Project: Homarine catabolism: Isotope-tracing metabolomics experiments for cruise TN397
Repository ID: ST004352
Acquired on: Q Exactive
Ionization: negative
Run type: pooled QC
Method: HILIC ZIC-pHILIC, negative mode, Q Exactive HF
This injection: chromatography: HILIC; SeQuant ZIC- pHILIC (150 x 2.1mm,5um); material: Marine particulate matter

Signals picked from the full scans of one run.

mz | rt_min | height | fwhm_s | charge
162.840 | 8.27 | 1.0e5 | 17 | -
220.894 | 8.27 | 6.2e4 | 14 | -
262.739 | 8.29 | 1.6e5 | 7 | -
158.844 | 8.29 | 9.4e4 | 22 | -
180.826 | 8.30 | 2.1e5 | 29 | -
160.842 | 8.30 | 1.8e5 | 19 | -
264.737 | 8.30 | 1.2e5 | 20 | -
61.037 | 8.30 | 1.2e5 | 18 | -
138.019 | 8.30 | 9.9e4 | 13 | -
177.869 | 8.30 | 8.3e4 | 14 | -
117.091 | 8.30 | 6.6e4 | 28 | -
130.040 | 8.32 | 3.8e5 | 17 | -
93.008 | 8.32 | 2.5e5 | 6 | -
198.078 | 8.32 | 1.4e5 | 35 | -
96.911 | 8.32 | 1.3e5 | 16 | -
94.913 | 8.32 | 1.2e5 | 34 | -
158.046 | 8.32 | 8.4e4 | 10 | -
119.024 | 8.32 | 8.3e4 | 23 | -
152.046 | 8.32 | 7.9e4 | 28 | -
161.083 | 8.32 | 6.5e4 | 6 | -
218.896 | 8.33 | 1.2e5 | 20 | -
135.055 | 8.33 | 8.2e4 | 5 | -
178.844 | 8.35 | 3.5e5 | 39 | -
330.862 | 8.35 | 9.5e4 | 13 | -
80.930 | 8.35 | 8.7e4 | 22 | -
63.999 | 8.37 | 1.1e5 | 131 | -
174.906 | 8.37 | 1.0e5 | 40 | -
138.022 | 8.37 | 8.6e4 | 7 | -
256.879 | 8.37 | 8.2e4 | 31 | -
78.931 | 8.37 | 6.7e4 | 12 | -
76.987 | 8.38 | 2.8e5 | 16 | -
168.050 | 8.38 | 1.7e5 | 69 | -
61.027 | 8.38 | 1.4e5 | 14 | -
253.884 | 8.38 | 8.1e4 | 44 | -
100.003 | 8.38 | 7.9e4 | 36 | -
80.903 | 8.38 | 7.7e4 | 18 | -
156.997 | 8.40 | 1.3e5 | 8 | -
80.902 | 8.40 | 1.1e5 | 27 | -
187.062 | 8.40 | 8.0e4 | 6 | -
152.995 | 8.41 | 1.7e5 | 10 | -
